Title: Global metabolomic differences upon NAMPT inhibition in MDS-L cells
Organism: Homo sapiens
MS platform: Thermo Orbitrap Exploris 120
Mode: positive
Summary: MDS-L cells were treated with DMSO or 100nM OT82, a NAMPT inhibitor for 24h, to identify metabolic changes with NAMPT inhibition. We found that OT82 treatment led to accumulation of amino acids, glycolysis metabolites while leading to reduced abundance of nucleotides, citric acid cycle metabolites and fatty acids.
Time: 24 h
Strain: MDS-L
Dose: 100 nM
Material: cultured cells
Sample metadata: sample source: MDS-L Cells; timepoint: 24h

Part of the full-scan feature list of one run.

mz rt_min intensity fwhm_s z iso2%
414.270 1.98 7.3e4 10 - -
369.189 1.98 6.9e4 5 - -
313.090 1.98 6.9e4 1 - -
305.136 1.98 5.9e4 5 - -
300.181 1.98 5.0e4 3 - -
123.081 1.98 4.7e4 4 - -
139.112 1.98 4.3e4 4 - -
395.204 1.98 4.2e4 4 - -
161.096 1.98 4.1e4 2 - -
171.149 1.98 3.0e5 16 - -
405.285 1.98 2.0e5 2 - -
480.309 1.98 1.7e5 3 - -
390.248 1.98 1.5e5 2 - -
327.180 1.98 1.5e5 3 - -
135.081 1.98 1.3e5 2 - -
140.068 1.98 1.2e5 16 - -
401.761 1.98 1.0e5 9 2 -
307.151 1.98 9.7e4 7 - -
383.204 1.98 9.3e4 7 - -
198.185 1.98 7.2e4 1 - -
813.685 1.98 6.4e4 12 - -
241.180 1.98 6.1e4 3 - -
181.014 1.98 4.8e4 5 - -
455.226 1.98 4.4e4 1 - -
224.992 1.98 4.3e4 7 - -
96.515 1.98 3.3e4 3 - -
391.284 1.98 2.6e5 10 - -
90.008 1.98 2.5e5 4 - -
130.522 1.98 2.5e5 13 - -
387.274 1.98 2.4e5 2 1 -
287.055 1.98 1.4e5 1 - -
87.081 1.98 1.2e5 4 - -
383.147 1.98 1.1e5 2 - -
422.311 1.98 1.1e5 2 - -
141.091 1.98 7.8e4 9 - -
221.115 1.98 7.3e4 5 - -
443.241 1.98 6.3e4 1 - -
297.167 1.98 6.0e4 3 - -
253.144 1.98 5.9e4 5 - -
176.952 1.98 5.4e4 6 - -
